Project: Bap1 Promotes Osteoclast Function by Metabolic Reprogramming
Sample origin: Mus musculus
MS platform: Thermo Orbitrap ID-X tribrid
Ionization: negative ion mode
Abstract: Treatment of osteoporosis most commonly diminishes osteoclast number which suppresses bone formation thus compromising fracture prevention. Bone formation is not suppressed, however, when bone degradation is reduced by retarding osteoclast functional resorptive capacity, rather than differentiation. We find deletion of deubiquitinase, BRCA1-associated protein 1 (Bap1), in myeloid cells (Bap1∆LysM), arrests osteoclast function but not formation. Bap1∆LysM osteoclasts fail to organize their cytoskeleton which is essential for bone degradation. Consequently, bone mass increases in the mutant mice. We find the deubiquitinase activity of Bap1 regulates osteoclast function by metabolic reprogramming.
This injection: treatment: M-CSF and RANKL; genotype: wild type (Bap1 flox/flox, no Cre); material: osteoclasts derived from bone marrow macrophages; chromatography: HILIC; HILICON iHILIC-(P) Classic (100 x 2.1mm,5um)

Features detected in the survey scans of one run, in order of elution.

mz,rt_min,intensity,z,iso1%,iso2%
87.009,10.48,1.4e4,-,-,-
82.030,10.48,6.0e3,-,-,-
171.103,10.48,4.7e3,-,-,-
365.026,10.48,3.8e3,-,-,-
416.866,10.48,2.9e3,-,-,-
174.041,10.48,1.8e3,-,-,-
134.047,10.51,1.8e4,-,-,-
96.977,10.51,6.2e3,-,-,-
141.021,10.51,4.3e3,-,-,-
123.902,10.54,2.0e4,-,-,-
116.035,10.54,1.6e4,-,-,-
91.030,10.54,1.4e4,-,-,-
101.024,10.54,1.2e4,-,-,-
147.030,10.54,4.0e3,-,-,-
156.951,10.54,2.4e3,-,-,-
196.939,10.57,3.7e4,-,-,-
83.025,10.57,3.2e4,-,-,-
126.905,10.57,1.0e4,-,-,-
131.082,10.57,7.5e3,-,-,-
133.052,10.57,2.5e3,-,-,-
199.134,10.57,1.8e3,-,-,-
112.052,10.60,2.5e4,-,-,-
93.019,10.64,3.9e3,-,-,-
81.046,10.64,3.5e3,-,-,-
171.139,10.64,2.2e3,-,-,-
89.025,10.67,3.6e4,-,-,-
88.004,10.67,8.4e3,-,-,-
120.067,10.67,2.3e3,-,-,-
87.009,10.70,1.6e4,-,-,-
115.051,10.70,1.2e4,-,-,-
178.060,10.70,9.7e3,-,-,-
97.041,10.70,9.4e3,-,-,-
426.259,10.70,4.9e3,-,-,-
525.034,10.70,3.8e3,-,-,-
547.015,10.70,3.1e3,-,-,-
369.198,10.70,2.8e3,-,-,-
174.101,10.70,2.8e3,-,-,-
523.180,10.70,2.2e3,-,-,-
235.079,10.70,2.0e3,-,-,-
255.108,10.70,1.6e3,-,-,-
318.858,10.73,1.1e4,-,-,-
195.086,10.73,7.2e3,-,-,-
158.925,10.73,7.0e3,-,-,-
156.078,10.73,5.4e3,-,-,-
173.109,10.73,1.8e3,-,-,-
148.061,10.73,1.7e3,-,-,-
130.087,10.76,2.2e4,-,-,-
371.050,10.76,7.4e3,-,-,-
172.958,10.76,7.4e3,-,-,-
545.162,10.76,1.7e3,-,-,-
101.024,10.79,1.6e4,1,5,-
114.056,10.79,7.8e3,-,-,-
96.977,10.79,6.4e3,-,-,-
110.025,10.79,4.5e3,-,-,-
393.032,10.79,3.4e3,-,-,-
159.103,10.79,2.1e3,-,-,-
568.996,10.79,1.8e3,-,-,-
135.945,10.79,1.7e3,-,-,-
74.025,10.82,2.5e4,-,-,-
100.986,10.82,2.1e4,-,-,-
114.936,10.82,5.8e3,-,-,-
74.994,10.82,3.3e3,-,-,-
93.009,10.89,3.7e4,-,-,-
96.970,10.89,1.8e4,-,-,-
116.035,10.89,1.6e4,-,-,-
107.934,10.89,3.9e3,-,-,-
72.993,10.89,1.6e3,-,-,-
130.087,10.92,2.2e4,-,-,-
116.072,10.92,1.1e4,-,-,-
124.040,10.92,7.0e3,-,-,-
138.031,10.92,2.5e3,-,-,-
196.939,10.95,4.2e4,-,-,-
112.052,10.95,2.4e4,-,-,-
235.954,10.95,6.6e3,-,-,-
78.959,10.95,4.6e3,-,-,-
126.031,10.95,4.4e3,-,-,-
526.887,10.95,3.0e3,-,-,-
570.848,10.95,2.9e3,-,-,-
236.106,10.95,2.4e3,-,-,-
212.835,10.95,2.2e3,-,-,-
185.118,10.95,2.0e3,-,-,-
103.015,10.95,2.0e3,-,-,-
120.045,10.95,1.9e3,-,-,-
112.986,10.98,4.3e4,-,-,-
88.004,10.98,9.2e3,-,-,-
256.906,10.98,2.7e3,-,-,-
144.045,10.98,2.2e3,-,-,-
101.061,10.98,2.2e3,-,-,-
86.975,11.02,6.7e3,-,-,-
87.009,11.05,1.8e4,-,-,-
121.041,11.05,1.7e4,-,-,-
114.936,11.05,4.7e3,-,-,-
151.043,11.05,1.6e3,-,-,-
126.905,11.11,9.7e3,-,-,-
398.824,11.11,4.4e3,-,-,-
156.950,11.11,2.6e3,-,-,-
232.925,11.11,1.7e3,-,-,-
126.020,11.11,1.6e3,-,-,-
196.939,11.14,4.4e4,-,-,-
98.025,11.14,2.9e4,-,-,-
194.906,11.14,1.9e4,-,-,-
96.970,11.14,1.8e4,-,-,-
116.928,11.14,1.5e4,-,-,-
178.051,11.14,1.5e4,-,-,-
91.040,11.14,1.4e4,-,-,-
116.072,11.14,1.1e4,-,-,-
82.041,11.14,9.6e3,-,-,-
130.051,11.14,7.3e3,-,-,-
68.014,11.14,4.6e3,-,-,-
93.019,11.14,4.5e3,-,-,-
157.087,11.14,3.3e3,-,-,-
147.030,11.14,3.0e3,-,-,-
592.831,11.14,2.1e3,-,-,-
272.883,11.14,1.9e3,-,-,-
436.841,11.14,1.8e3,-,-,-
165.067,11.14,1.7e3,-,-,-
75.009,11.18,2.5e4,-,-,-
155.002,11.18,1.3e4,-,-,-
123.056,11.18,4.2e3,-,-,-
374.879,11.18,2.3e3,-,-,-
141.030,11.18,2.2e3,-,-,-
96.970,11.21,1.6e4,-,-,-
91.030,11.21,1.5e4,-,-,-
86.975,11.21,7.6e3,-,-,-
121.041,11.24,1.5e4,-,-,-
94.030,11.24,4.7e3,-,-,-
312.901,11.24,2.2e3,-,-,-
174.963,11.24,1.9e3,-,-,-
96.960,11.27,1.1e4,-,-,-
82.041,11.27,8.8e3,-,-,-
122.036,11.27,1.7e3,-,-,-
174.986,11.27,1.7e3,-,-,-
121.041,11.31,1.8e4,-,-,-
548.869,11.31,3.5e3,-,-,-
330.911,11.31,1.9e3,-,-,-
294.890,11.31,1.6e3,-,-,-
394.884,11.34,1.0e4,-,-,-
126.905,11.34,9.7e3,-,-,-
234.936,11.34,6.6e3,-,-,-
548.867,11.34,4.0e3,-,-,-
212.913,11.34,3.9e3,-,-,-
394.872,11.34,2.2e3,-,-,-
101.024,11.37,1.6e4,-,-,-
121.041,11.37,1.4e4,-,-,-
216.925,11.37,9.3e3,-,-,-
93.019,11.37,4.5e3,-,-,-
101.036,11.37,2.9e3,-,-,-
170.997,11.37,2.7e3,-,-,-
156.950,11.37,2.5e3,-,-,-
278.887,11.37,1.8e3,-,-,-
194.869,11.37,1.7e3,-,-,-
196.939,11.40,4.6e4,-,-,-
96.970,11.40,1.9e4,-,-,-
174.962,11.40,3.1e3,-,-,-
414.859,11.40,2.3e3,-,-,-
94.983,11.40,1.9e3,-,-,-
199.957,11.40,1.6e3,-,-,-
116.035,11.43,1.5e4,-,-,-
88.004,11.43,9.1e3,-,-,-
118.041,11.43,3.2e3,-,-,-
478.791,11.43,2.4e3,-,-,-
151.051,11.43,2.2e3,-,-,-
249.877,11.43,2.1e3,-,-,-
274.887,11.43,2.0e3,-,-,-
123.902,11.47,1.5e4,-,-,-
129.030,11.47,3.5e3,-,-,-
108.045,11.47,2.9e3,-,-,-
147.030,11.47,2.8e3,-,-,-
159.066,11.47,2.7e3,-,-,-
144.975,11.50,3.3e4,-,-,-
166.957,11.50,9.6e3,-,-,-
141.020,11.50,3.1e3,-,-,-
94.982,11.50,2.7e3,-,-,-
174.952,11.50,2.5e3,-,-,-
416.867,11.53,5.1e3,-,-,-
137.036,11.53,4.5e3,-,-,-
124.052,11.53,2.0e3,-,-,-
149.047,11.53,2.0e3,-,-,-
162.031,11.53,1.6e3,-,-,-
93.001,11.56,2.3e4,-,-,-
130.087,11.56,2.2e4,-,-,-
178.051,11.56,1.4e4,-,-,-
131.035,11.56,4.4e3,-,-,-
147.946,11.56,2.6e3,-,-,-
126.056,11.56,2.2e3,-,-,-
136.052,11.56,2.2e3,-,-,-
460.831,11.56,2.0e3,-,-,-
117.004,11.56,1.9e3,-,-,-
438.848,11.56,1.9e3,-,-,-
148.052,11.56,1.9e3,-,-,-
134.061,11.56,1.7e3,-,-,-
155.083,11.56,1.7e3,-,-,-
213.186,11.56,1.6e3,-,-,-
101.024,11.59,1.5e4,-,-,-
91.030,11.59,1.3e4,-,-,-
99.007,11.59,1.2e4,-,-,-
94.993,11.59,5.7e3,-,-,-
151.061,11.59,1.9e3,-,-,-
122.967,11.63,3.4e4,-,-,-
162.960,11.63,2.1e4,-,-,-
